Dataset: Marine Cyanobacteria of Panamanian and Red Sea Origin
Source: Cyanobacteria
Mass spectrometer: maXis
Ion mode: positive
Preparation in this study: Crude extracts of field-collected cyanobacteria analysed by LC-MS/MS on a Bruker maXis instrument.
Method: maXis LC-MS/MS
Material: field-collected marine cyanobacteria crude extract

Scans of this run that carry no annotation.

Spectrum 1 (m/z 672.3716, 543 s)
- 140.1048|4
- 219.0985|4
- 233.1191|5
- 313.1767|3
- 331.1894|73
- 332.1911|19
- 333.2039|6
- 364.1646|10
- 365.1353|3
- 365.1694|7
- 366.1652|6
- 396.1843|3
- 413.2676|3
- 435.1982|4
- 533.2617|17
- 534.2620|7
- 535.2681|11
- 560.2690|5
- 562.2775|3
- 669.3417|3
- 670.3495|4
- 672.3618|100

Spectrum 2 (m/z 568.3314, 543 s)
- 115.0438|5
- 173.0456|3
- 187.0245|5
- 187.0596|4
- 217.0739|6
- 233.0943|3
- 244.1624|4
- 246.1616|4
- 261.0919|3
- 283.2579|4
- 330.1401|4
- 335.1493|4
- 432.2633|4
- 447.3119|4
- 449.2794|8
- 456.1996|5
- 510.7457|4
- 525.2415|4
- 564.3541|5
- 565.3525|11
- 566.3683|11
- 568.3260|100

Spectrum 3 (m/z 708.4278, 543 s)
- 140.1121|6
- 172.1281|6
- 214.1460|5
- 249.0689|5
- 310.1476|4
- 323.2599|4
- 330.1762|4
- 333.1991|11
- 335.1493|6
- 335.2174|10
- 356.1975|6
- 374.2055|5
- 391.1247|5
- 396.1935|43
- 397.1914|12
- 398.1903|14
- 399.2019|8
- 610.3383|5
- 658.4043|5
- 705.4926|5
- 706.4046|32
- 708.4197|100

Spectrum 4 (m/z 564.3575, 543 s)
- 133.0849|5
- 150.0165|5
- 164.0692|17
- 223.1520|5
- 251.1385|5
- 310.1546|5
- 310.2322|5
- 315.1851|5
- 319.1431|7
- 331.2016|5
- 333.1640|9
- 358.2911|6
- 367.1389|5
- 386.6781|5
- 427.3042|14
- 445.3112|5
- 449.2922|5
- 456.2059|7
- 527.2462|5
- 546.3510|9
- 562.3274|6
- 564.3517|100

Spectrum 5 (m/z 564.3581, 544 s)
- 120.0433|5
- 121.0659|8
- 133.0891|8
- 135.1230|6
- 164.0710|11
- 165.0896|10
- 173.0388|6
- 212.1152|8
- 230.0749|7
- 233.1860|7
- 275.1148|7
- 315.1843|7
- 318.1292|6
- 333.1604|8
- 335.1455|10
- 427.3096|6
- 445.3104|15
- 449.2923|20
- 471.0257|5
- 546.3448|8
- 561.3829|6
- 564.3505|100

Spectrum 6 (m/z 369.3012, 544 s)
- 176.9852|12
- 256.3011|17
- 268.2732|6
- 269.2024|7
- 283.1653|11
- 285.1396|7
- 288.1376|6
- 310.2268|6
- 321.1534|14
- 339.1732|11
- 369.2977|100

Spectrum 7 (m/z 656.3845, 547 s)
- 109.1065|7
- 123.0808|9
- 140.1069|37
- 141.1086|24
- 145.1020|6
- 151.1137|8
- 158.1211|6
- 167.1024|8
- 222.1372|9
- 293.2113|5
- 319.1541|6
- 369.2925|9
- 519.3317|7
- 536.2579|9
- 552.2594|6
- 554.2985|6
- 556.3215|6
- 636.3823|5
- 653.3354|26
- 653.4308|6
- 654.3485|20
- 656.3770|100

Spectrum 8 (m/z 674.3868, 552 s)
- 140.1065|98
- 142.0929|40
- 147.1584|36
- 162.0893|31
- 183.0018|35
- 233.0983|37
- 285.0795|35
- 299.1967|28
- 311.1797|38
- 331.1767|47
- 333.2056|100
- 364.1709|57
- 366.1673|27
- 369.2945|31
- 370.3206|28
- 399.2180|52
- 536.2731|44
- 560.2896|45
- 639.4961|37
- 671.3461|46
- 672.3641|62
- 672.4843|68

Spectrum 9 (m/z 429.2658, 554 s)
- 119.0818|6
- 175.0936|9
- 189.0250|4
- 199.1523|6
- 232.0903|6
- 279.1241|6
- 283.2072|4
- 301.1421|5
- 336.3318|5
- 411.3188|5
- 427.2448|28
- 429.2607|100

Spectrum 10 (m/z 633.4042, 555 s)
- 140.1052|16
- 141.1086|9
- 293.1856|11
- 311.1888|8
- 322.1560|10
- 403.2474|17
- 404.2504|11
- 436.2698|9
- 451.3607|14
- 463.2674|100
- 464.2692|12
- 465.2777|12
- 473.2302|8
- 477.5056|9
- 494.2512|8
- 517.3652|9
- 556.3708|9
- 573.3782|35
- 574.3743|10
- 615.3549|11
- 630.2864|9
- 633.4001|46

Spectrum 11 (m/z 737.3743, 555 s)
- 140.1128|17
- 265.0226|7
- 293.1515|7
- 350.1577|8
- 350.3177|8
- 359.7156|8
- 380.1476|8
- 396.1940|8
- 399.1940|8
- 413.2596|10
- 504.2807|11
- 519.2558|8
- 521.2654|14
- 535.2936|99
- 536.2949|21
- 537.2812|25
- 538.2911|9
- 663.3252|9
- 733.4203|11
- 734.4152|19
- 735.4332|17
- 737.3657|100

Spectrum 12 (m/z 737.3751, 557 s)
- 229.0370|5
- 282.0143|4
- 364.1653|4
- 396.1908|13
- 396.2264|7
- 397.1942|4
- 398.1939|7
- 461.2503|7
- 517.2739|4
- 519.2596|6
- 521.2658|5
- 535.2911|86
- 536.2922|23
- 537.2879|33
- 538.2912|8
- 566.3128|5
- 692.2665|4
- 733.4216|4
- 734.4136|9
- 735.3547|8
- 735.4249|9
- 737.3649|100

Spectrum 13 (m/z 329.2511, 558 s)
- 93.0729|65
- 95.0876|60
- 107.0859|57
- 117.0702|71
- 133.0999|74
- 135.1161|66
- 141.0659|60
- 145.0993|52
- 147.1140|100
- 163.1464|75
- 173.1303|69
- 181.1088|66
- 183.0852|65
- 187.1453|59
- 189.1663|58
- 195.1199|65
- 201.1664|90
- 211.1473|53
- 229.1972|60
- 235.1765|60
- 293.2276|64
- 327.2298|52

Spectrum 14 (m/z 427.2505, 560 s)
- 105.0703|5
- 167.1053|5
- 171.0034|3
- 189.0175|5
- 301.1381|8
- 302.1516|3
- 315.1273|3
- 343.1951|4
- 356.2084|4
- 363.3341|4
- 409.3495|3
- 425.2772|3
- 427.2461|100

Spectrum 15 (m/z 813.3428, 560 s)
- 155.0725|12
- 295.1176|12
- 367.1303|12
- 386.1467|11
- 427.2435|17
- 428.2425|14
- 453.1801|11
- 457.6781|10
- 467.1948|15
- 471.1934|16
- 553.2273|13
- 639.2689|10
- 643.2683|10
- 675.2835|11
- 677.2576|9
- 718.7916|11
- 725.2930|13
- 729.2925|9
- 757.4120|18
- 758.4276|11
- 810.8308|17
- 813.3319|100

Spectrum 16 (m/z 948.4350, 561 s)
- 247.0547|5
- 367.2002|6
- 423.2525|5
- 591.2592|4
- 623.4271|5
- 688.3824|5
- 698.4880|4
- 747.3186|7
- 847.3660|5
- 849.3536|3
- 886.4136|7
- 887.4167|4
- 905.3906|3
- 930.4117|5
- 931.4459|5
- 944.8199|4
- 946.3936|6
- 948.4261|100

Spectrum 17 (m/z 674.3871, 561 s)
- 122.1198|3
- 140.1066|6
- 162.0891|3
- 214.1364|3
- 259.1224|3
- 315.1956|3
- 333.2036|64
- 334.2082|18
- 364.1653|10
- 366.1659|3
- 367.1948|4
- 368.1906|3
- 421.1750|3
- 502.2511|3
- 535.2792|16
- 536.2838|6
- 537.2770|7
- 538.3144|3
- 575.2892|3
- 671.3493|5
- 672.3885|3
- 674.3815|100

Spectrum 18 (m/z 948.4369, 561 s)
- 201.0897|3
- 351.0815|4
- 358.2125|4
- 367.1959|9
- 555.3400|4
- 575.3096|3
- 639.2521|3
- 673.2934|5
- 697.4792|3
- 706.3306|4
- 778.2551|3
- 847.3849|4
- 848.3315|4
- 886.4022|2
- 888.4264|4
- 916.3997|4
- 930.5154|4
- 932.4120|4
- 946.3984|6
- 948.4271|100

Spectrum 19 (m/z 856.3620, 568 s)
- 155.0788|6
- 195.0534|7
- 295.1163|6
- 311.2090|7
- 345.1584|7
- 385.1521|11
- 386.1477|7
- 430.2576|9
- 453.1766|13
- 454.1710|6
- 458.1657|6
- 467.1940|17
- 469.1806|6
- 553.2247|6
- 557.2085|7
- 639.2469|7
- 729.2923|7
- 806.3223|7
- 853.8489|11
- 854.3668|9
- 854.8541|11
- 856.3499|100

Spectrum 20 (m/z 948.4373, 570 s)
- 384.1827|1
- 673.2935|2
- 729.3217|1
- 747.3221|2
- 748.3234|1
- 817.2958|1
- 838.3141|1
- 847.3731|3
- 848.3307|2
- 849.3397|1
- 851.3464|1
- 854.4249|1
- 886.4222|2
- 887.4223|1
- 888.4308|1
- 899.3940|1
- 916.3945|1
- 917.4061|1
- 930.4104|3
- 931.4169|2
- 932.4152|2
- 948.4255|100

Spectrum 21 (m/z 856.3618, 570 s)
- 173.0780|10
- 278.1026|8
- 350.2353|7
- 364.1304|7
- 374.2414|7
- 383.1021|7
- 407.1526|7
- 416.1548|7
- 429.2575|8
- 430.2629|7
- 453.1717|8
- 459.1667|9
- 500.6734|7
- 557.2502|8
- 573.1788|7
- 718.7852|9
- 842.4075|7
- 853.3324|20
- 853.8547|8
- 853.8980|9
- 854.3525|10
- 856.3539|100

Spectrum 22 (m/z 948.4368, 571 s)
- 459.3075|1
- 673.2821|2
- 674.3007|1
- 747.3287|2
- 748.3322|1
- 749.3155|1
- 778.2485|1
- 816.2957|1
- 847.3809|3
- 848.3379|4
- 850.3249|1
- 886.4267|3
- 886.6235|1
- 887.4351|2
- 888.4302|1
- 906.3962|1
- 916.4012|2
- 917.3990|1
- 930.4122|4
- 931.4146|2
- 932.4021|1
- 948.4265|100

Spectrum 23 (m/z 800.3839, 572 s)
- 155.0704|11
- 173.0493|6
- 217.0686|5
- 230.0798|19
- 234.1578|7
- 241.1099|7
- 275.1073|8
- 277.1268|7
- 327.1567|6
- 334.1425|7
- 343.1912|8
- 382.1313|7
- 431.1873|8
- 457.2894|9
- 493.2848|9
- 770.3298|6
- 796.4376|7
- 797.4065|6
- 797.4487|11
- 798.3665|6
- 798.4374|8
- 800.3778|100

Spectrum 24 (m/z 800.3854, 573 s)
- 164.0771|7
- 173.0406|6
- 217.0794|6
- 230.0720|5
- 232.0988|6
- 271.1536|7
- 274.1086|4
- 275.1202|4
- 290.0943|7
- 318.1411|5
- 334.1446|5
- 362.1653|6
- 391.2799|4
- 404.3186|4
- 422.1759|4
- 431.2051|4
- 474.2075|6
- 548.2886|5
- 682.3313|6
- 780.3746|6
- 798.3755|4
- 800.3771|100

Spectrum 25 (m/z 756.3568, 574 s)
- 162.0910|4
- 164.0753|5
- 172.0432|4
- 187.0594|5
- 231.0843|5
- 261.0956|8
- 274.1050|9
- 275.1152|4
- 285.1429|5
- 290.1003|3
- 365.1592|4
- 378.1537|4
- 390.2010|5
- 406.1856|6
- 412.2323|5
- 416.2517|4
- 637.3143|6
- 700.3860|5
- 752.3873|5
- 753.5405|5
- 753.8035|4
- 756.3485|100

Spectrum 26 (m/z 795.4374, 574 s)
- 158.9865|18
- 164.0733|59
- 165.0742|14
- 195.1158|18
- 217.0690|24
- 231.0903|14
- 231.1301|20
- 261.1125|23
- 273.1199|14
- 292.1114|16
- 318.1288|16
- 378.1520|20
- 528.3177|14
- 535.2931|15
- 596.2681|20
- 659.3563|31
- 660.3713|25
- 762.5543|18
- 778.3899|15
- 779.4003|16
- 793.4979|13
- 795.4288|100

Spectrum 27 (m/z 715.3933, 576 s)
- 107.0836|11
- 140.1073|99
- 149.0971|38
- 150.0988|11
- 152.1078|10
- 246.1852|40
- 282.1622|77
- 283.1643|36
- 284.1585|16
- 300.1758|14
- 324.1720|100
- 325.1751|21
- 326.1701|25
- 327.1725|11
- 356.2000|13
- 526.2480|74
- 527.2526|28
- 528.2454|47
- 529.2488|14
- 712.3237|18
- 713.3314|12
- 715.3860|89

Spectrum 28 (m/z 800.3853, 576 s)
- 115.0407|49
- 146.1156|51
- 173.0504|34
- 183.1175|62
- 187.0649|37
- 217.0670|100
- 227.1253|68
- 230.0805|78
- 231.0789|35
- 261.0967|58
- 271.1505|64
- 275.1161|52
- 290.7181|48
- 319.1285|50
- 365.2634|35
- 374.2721|62
- 378.1526|37
- 407.2070|46
- 660.3669|58
- 681.3245|49
- 697.3300|46
- 797.4263|52

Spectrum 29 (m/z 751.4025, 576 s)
- 91.0548|17
- 164.0700|98
- 165.0732|49
- 217.0715|32
- 231.0926|44
- 246.0724|20
- 261.0947|39
- 273.1237|27
- 274.1197|39
- 290.1009|52
- 319.1381|32
- 331.1580|21
- 362.1556|32
- 421.2538|22
- 570.2332|17
- 615.3328|50
- 616.3244|18
- 734.3790|31
- 735.3746|22
- 736.3721|17
- 749.5035|27
- 751.3978|100

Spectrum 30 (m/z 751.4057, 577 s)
- 164.0703|56
- 173.0443|37
- 195.0766|20
- 195.1157|20
- 208.0928|16
- 230.0771|18
- 231.0874|34
- 243.1223|20
- 246.0738|18
- 271.1544|31
- 285.1244|15
- 286.1314|21
- 293.0919|17
- 299.1404|16
- 334.1330|20
- 362.1611|36
- 615.3232|33
- 616.3392|21
- 734.3657|42
- 735.3731|22
- 749.4193|18
- 751.3995|100

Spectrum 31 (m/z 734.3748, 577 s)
- 140.1026|5
- 164.0705|27
- 177.1112|6
- 197.1057|3
- 209.0921|4
- 273.1296|6
- 396.1893|16
- 398.1988|3
- 421.2528|4
- 461.2427|4
- 509.2610|4
- 517.2852|5
- 535.2914|100
- 536.2924|27
- 537.2852|21
- 570.6845|4
- 615.3244|15
- 616.3377|5
- 663.3250|6
- 696.4639|4
- 732.5143|4
- 734.3706|5

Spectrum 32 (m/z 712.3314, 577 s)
- 121.0994|9
- 127.0303|12
- 140.1071|68
- 149.0971|17
- 152.1098|8
- 185.0719|20
- 246.1848|32
- 282.1614|85
- 283.1625|16
- 284.1591|8
- 324.1725|87
- 325.1776|16
- 326.1683|19
- 337.1983|9
- 356.1978|17
- 358.2004|10
- 429.2603|12
- 526.2447|60
- 527.2507|20
- 528.2462|20
- 708.3232|8
- 712.3250|100

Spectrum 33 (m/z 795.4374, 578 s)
- 143.0880|12
- 155.0641|14
- 164.0715|76
- 209.0952|14
- 247.0859|13
- 273.1217|16
- 275.1212|16
- 285.1295|12
- 290.1017|13
- 319.1464|11
- 334.1253|13
- 378.1472|28
- 659.3593|27
- 660.3629|17
- 663.3217|19
- 681.3159|16
- 682.3337|16
- 778.3920|28
- 779.4091|12
- 780.4086|12
- 793.5543|16
- 795.4302|100

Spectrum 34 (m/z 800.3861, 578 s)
- 164.0659|2
- 173.0430|2
- 187.0614|4
- 217.0731|4
- 218.0830|3
- 231.0868|3
- 246.0766|3
- 261.0981|3
- 271.1495|3
- 274.1027|2
- 274.1308|2
- 275.1105|5
- 287.1541|2
- 290.0991|2
- 305.1237|4
- 318.1299|5
- 334.1292|3
- 422.1723|3
- 681.3377|3
- 779.3788|2
- 797.4433|2
- 800.3779|100

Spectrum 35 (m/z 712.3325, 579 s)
- 121.1037|9
- 140.1069|55
- 149.0949|40
- 173.0460|6
- 185.0758|6
- 187.0647|9
- 217.0670|6
- 218.1900|6
- 230.0791|7
- 246.1874|12
- 282.1615|55
- 283.1649|8
- 284.1563|10
- 324.1726|52
- 325.1766|7
- 326.1648|9
- 356.1977|8
- 357.1978|6
- 526.2487|31
- 528.2469|12
- 593.2828|7
- 712.3221|100

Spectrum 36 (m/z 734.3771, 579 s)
- 140.1083|6
- 164.0692|33
- 165.0737|5
- 177.1114|9
- 195.0768|6
- 208.1045|5
- 209.0977|6
- 211.1176|5
- 273.1264|8
- 301.1479|5
- 309.1151|6
- 396.1910|19
- 421.2190|8
- 461.2554|6
- 517.2766|5
- 535.2889|100
- 536.2923|14
- 537.2885|27
- 615.3283|13
- 616.3304|13
- 619.3522|7
- 734.3713|6

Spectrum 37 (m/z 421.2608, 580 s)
- 109.1003|5
- 125.0581|9
- 127.1147|2
- 135.0444|6
- 139.0735|2
- 149.0233|5
- 153.0539|13
- 154.0587|2
- 159.1161|6
- 171.0653|3
- 171.1385|5
- 227.1263|6
- 241.1973|3
- 278.6952|3
- 309.1336|2
- 319.1909|2
- 361.2283|2
- 405.3774|2
- 419.2831|2
- 421.2556|100

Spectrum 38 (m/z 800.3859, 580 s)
- 173.0445|4
- 199.0959|4
- 217.0723|4
- 223.0419|3
- 230.0775|7
- 261.0967|5
- 275.1072|5
- 290.0974|3
- 305.1265|3
- 318.1330|4
- 334.1298|3
- 378.1495|3
- 407.1888|3
- 413.2762|5
- 422.2628|3
- 529.2660|3
- 681.3409|5
- 791.3863|3
- 796.4269|3
- 797.4341|4
- 798.4205|4
- 800.3762|100

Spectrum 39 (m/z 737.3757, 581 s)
- 105.0697|1
- 133.0842|1
- 164.0707|8
- 273.1270|2
- 274.1288|1
- 364.1644|2
- 396.1913|8
- 398.1885|4
- 443.2540|1
- 461.2554|4
- 517.2788|2
- 519.2817|2
- 535.2922|100
- 536.2944|23
- 537.2881|23
- 538.2899|8
- 615.3317|2
- 616.3292|1
- 665.3190|1
- 734.3588|2
- 735.3612|2
- 737.3669|61

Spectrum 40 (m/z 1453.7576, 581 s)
- 167.1434|2
- 535.2996|2
- 735.3432|1
- 736.1036|3
- 737.1728|2
- 737.3643|100
- 738.2508|2
- 738.3689|47
- 739.2303|3
- 739.3651|70
- 739.5306|4
- 739.5968|1
- 740.3710|22
- 741.3694|18
- 742.3630|7
- 743.3748|2
- 1451.7128|2
- 1453.7631|4

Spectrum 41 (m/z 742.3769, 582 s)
- 147.1203|4
- 380.1782|7
- 396.1911|10
- 397.1936|6
- 398.1887|9
- 429.2623|8
- 463.2561|6
- 519.2764|4
- 520.2772|4
- 535.2956|52
- 536.2932|33
- 537.2019|6
- 537.2899|74
- 538.2909|20
- 539.2916|7
- 665.3191|4
- 687.4241|5
- 738.3693|43
- 738.5121|7
- 739.3656|100
- 739.5045|6
- 740.3678|88

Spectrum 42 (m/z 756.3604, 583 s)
- 115.0406|2
- 164.0684|1
- 173.0442|3
- 186.0538|1
- 187.0592|2
- 217.0719|4
- 230.0797|2
- 231.0870|4
- 246.0739|1
- 261.0981|4
- 262.1002|1
- 271.1519|1
- 274.1044|3
- 275.1126|1
- 290.1003|2
- 362.1583|3
- 378.1540|1
- 619.3023|1
- 637.3120|2
- 638.3133|1
- 753.4044|1
- 756.3510|100

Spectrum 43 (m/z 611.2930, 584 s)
- 127.0139|13
- 137.0697|14
- 173.0782|19
- 176.1107|13
- 400.1846|15
- 420.2278|15
- 421.2420|19
- 477.2207|17
- 503.2428|40
- 504.2377|18
- 506.2431|16
- 508.2739|22
- 535.2741|42
- 549.2429|16
- 551.2584|13
- 552.2711|22
- 567.3040|15
- 568.2961|27
- 569.2993|18
- 579.2662|23
- 593.2781|25
- 609.2700|100

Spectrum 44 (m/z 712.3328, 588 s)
- 115.0394|2
- 140.1041|1
- 172.0365|2
- 173.0435|3
- 186.0504|3
- 187.0590|5
- 217.0710|5
- 218.0786|2
- 230.0772|3
- 231.0819|3
- 246.0731|3
- 274.1097|2
- 290.1000|2
- 318.1292|2
- 334.1238|3
- 362.1609|3
- 396.1877|1
- 575.2741|2
- 593.2847|5
- 594.2921|2
- 621.2935|1
- 712.3239|100

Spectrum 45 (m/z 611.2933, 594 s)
- 140.1062|13
- 421.2287|11
- 465.2335|18
- 480.2488|9
- 491.2036|9
- 503.2406|35
- 504.2467|9
- 507.2840|7
- 508.2849|9
- 509.3008|7
- 535.2684|19
- 536.2717|8
- 537.2590|8
- 538.2546|9
- 565.2829|8
- 567.2981|100
- 568.2972|39
- 569.3041|15
- 580.2681|7
- 593.2759|21
- 594.2807|9
- 611.2857|82

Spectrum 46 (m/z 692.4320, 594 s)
- 140.1050|8
- 158.1228|8
- 199.0875|7
- 205.1565|6
- 229.9649|8
- 376.2202|8
- 378.1716|5
- 396.1926|36
- 397.1999|13
- 398.1891|13
- 399.1860|6
- 421.3095|6
- 572.2933|8
- 618.3863|5
- 673.4890|6
- 688.3737|8
- 689.3969|19
- 689.4388|13
- 690.4084|25
- 692.4259|100

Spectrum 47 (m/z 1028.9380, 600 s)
- 155.0710|23
- 156.0763|4
- 173.0816|5
- 241.1068|8
- 259.1167|6
- 367.1312|5
- 384.1089|5
- 385.1484|6
- 467.1957|7
- 468.1901|5
- 471.1927|8
- 502.6872|4
- 504.3359|5
- 553.2283|5
- 639.2637|9
- 763.8028|4
- 976.4124|6
- 1017.4235|5
- 1025.9493|8
- 1026.4354|8
- 1026.9495|9
- 1028.9243|100

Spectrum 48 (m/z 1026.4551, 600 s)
- 155.0682|100
- 173.0841|55
- 327.1402|74
- 472.1773|62
- 504.3315|70
- 590.3610|61
- 591.3610|52
- 615.1271|78
- 639.2415|53
- 644.2543|74
- 655.3989|75
- 805.3621|81
- 872.3624|74
- 892.3631|58
- 976.4019|58
- 977.9114|65
- 1024.6813|57

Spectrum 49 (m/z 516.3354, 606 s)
- 131.0894|5
- 149.0924|5
- 175.1096|7
- 202.1212|18
- 203.1271|8
- 211.0593|5
- 220.1355|8
- 230.1173|8
- 239.2373|30
- 240.2402|8
- 248.1297|19
- 257.2478|31
- 258.2503|12
- 275.2557|12
- 276.2636|6
- 280.2613|5
- 344.1805|7
- 404.1989|7
- 405.2318|5
- 452.2129|5
- 514.6992|5
- 516.3287|100

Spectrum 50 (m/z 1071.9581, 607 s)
- 155.0707|17
- 213.1304|6
- 241.1065|9
- 285.2644|6
- 345.1700|7
- 414.1575|5
- 467.1710|10
- 525.3683|5
- 553.2275|8
- 559.2313|6
- 639.2499|5
- 797.3184|5
- 890.8576|5
- 891.3976|5
- 1021.0622|5
- 1067.6294|5
- 1068.4227|7
- 1068.6379|6
- 1068.9692|16
- 1069.4680|6
- 1069.9603|8
- 1071.9486|100

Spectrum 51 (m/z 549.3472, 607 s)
- 123.1151|4
- 162.0898|4
- 171.1136|4
- 207.0651|5
- 225.0776|5
- 258.1425|6
- 276.1554|6
- 295.1970|4
- 313.2057|8
- 371.1050|6
- 377.1952|8
- 378.1934|8
- 413.3484|6
- 435.2553|4
- 437.2193|8
- 437.2575|5
- 489.3147|10
- 546.3710|19
- 546.4145|9
- 546.5446|4
- 547.3750|9
- 549.3396|100

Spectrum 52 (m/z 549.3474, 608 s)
- 161.0587|4
- 179.0713|4
- 190.1215|3
- 207.0673|6
- 216.1506|4
- 225.0790|12
- 265.0645|6
- 276.1584|6
- 307.0750|3
- 313.2066|8
- 325.0921|4
- 331.2182|3
- 332.2195|5
- 377.1927|10
- 378.1867|4
- 489.3111|12
- 546.3809|12
- 546.4197|9
- 547.3680|8
- 547.3803|3
- 547.4096|7
- 549.3414|100

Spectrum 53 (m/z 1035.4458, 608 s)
- 155.0696|20
- 156.0753|9
- 259.1178|7
- 382.2952|6
- 553.2271|8
- 557.2128|7
- 571.2368|8
- 639.2512|7
- 653.2969|6
- 729.2841|6
- 768.3231|6
- 825.3435|7
- 859.4185|6
- 899.8679|8
- 978.8599|6
- 1019.5531|6
- 1032.4542|7
- 1032.9531|29
- 1033.4512|7
- 1033.5730|7
- 1033.6343|6
- 1035.4357|100

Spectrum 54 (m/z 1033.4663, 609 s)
- 155.0730|100
- 241.1045|52
- 295.1231|27
- 324.1690|26
- 327.1468|39
- 417.2842|30
- 471.1876|18
- 481.2078|64
- 549.3285|33
- 639.2691|21
- 825.3477|22
- 984.4086|17
- 1017.4799|18
- 1018.7871|20
- 1028.6500|20
- 1029.0264|19
- 1029.6674|19
- 1030.3879|27
- 1030.6652|34
- 1031.4529|29
- 1031.5293|20
- 1033.4719|47

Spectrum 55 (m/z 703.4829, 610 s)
- 219.1357|4
- 223.1269|4
- 232.1840|4
- 262.1553|4
- 313.1446|12
- 314.1432|5
- 335.2210|22
- 336.2250|9
- 339.2492|4
- 345.2487|4
- 378.2690|4
- 391.2435|20
- 393.2506|6
- 452.2611|4
- 464.3168|4
- 665.5133|4
- 687.4647|5
- 700.3824|8
- 700.4299|9
- 701.3872|4
- 701.4323|10
- 703.4767|100

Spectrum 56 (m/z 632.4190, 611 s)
- 132.0956|22
- 140.1077|64
- 151.1100|22
- 157.0568|23
- 177.1268|33
- 251.0925|27
- 291.0913|24
- 293.2127|22
- 313.2047|50
- 351.1045|24
- 357.1974|24
- 464.2568|25
- 520.2856|31
- 523.2516|35
- 551.4372|42
- 552.4396|32
- 569.4445|24
- 576.3599|28
- 616.3869|22
- 629.4310|56
- 630.4046|32
- 632.4109|100

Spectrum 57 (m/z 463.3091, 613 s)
- 119.0858|4
- 121.1023|3
- 158.1076|4
- 159.1170|7
- 209.0961|4
- 224.0229|4
- 225.0763|10
- 283.1483|4
- 333.1599|3
- 350.6815|4
- 351.1794|6
- 403.2717|3
- 421.2911|3
- 461.2945|4
- 463.3033|100

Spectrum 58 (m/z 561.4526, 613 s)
- 127.0248|7
- 220.1348|5
- 228.1384|8
- 251.0688|7
- 291.1932|11
- 301.1593|8
- 365.2354|9
- 522.8052|5
- 558.3701|5
- 559.1196|11
- 559.3819|29
- 561.4478|100

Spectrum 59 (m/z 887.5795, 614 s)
- 358.1994|5
- 503.2374|8
- 504.2484|6
- 521.2469|5
- 531.2395|9
- 532.2385|6
- 548.2388|12
- 549.2475|40
- 550.2540|8
- 551.2560|5
- 559.2300|10
- 563.2606|5
- 577.2502|7
- 591.2587|40
- 592.2621|11
- 593.2559|7
- 608.2637|41
- 609.2706|100
- 610.2742|53
- 611.2761|10
- 885.4852|5
- 887.5665|63

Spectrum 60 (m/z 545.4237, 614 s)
- 149.0619|50
- 161.0597|62
- 161.0849|66
- 225.0790|51
- 277.2183|40
- 377.1840|41
- 434.2440|85
- 542.3280|45
- 543.3900|100

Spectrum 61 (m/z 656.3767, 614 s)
- 96.0882|7
- 109.1020|13
- 149.0961|10
- 191.0492|7
- 265.1322|7
- 273.2020|8
- 315.1922|41
- 316.1972|11
- 331.2064|10
- 364.1595|10
- 366.1627|7
- 391.3492|7
- 451.7432|7
- 517.2708|15
- 613.4410|11
- 613.5248|8
- 621.4382|10
- 640.4106|7
- 641.4160|8
- 653.4279|8
- 654.4176|8
- 656.3685|100

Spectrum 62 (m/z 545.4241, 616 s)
- 143.0904|8
- 151.0765|6
- 154.1220|7
- 225.0821|7
- 356.2083|9
- 377.2021|5
- 489.3199|8
- 543.2773|6
- 543.3753|9
- 545.4163|100

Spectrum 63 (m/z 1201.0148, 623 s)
- 155.0692|100
- 161.1355|22
- 173.0833|22
- 241.1099|33
- 327.1517|26
- 502.1834|21
- 559.3759|14
- 560.3839|31
- 591.3405|23
- 605.3842|17
- 639.2612|26
- 676.3856|15
- 725.2955|17
- 811.3636|17
- 840.8657|16
- 1157.6998|21
- 1197.7346|24
- 1197.9888|18
- 1198.0349|36
- 1198.4913|28
- 1198.5481|31
- 1199.0104|15
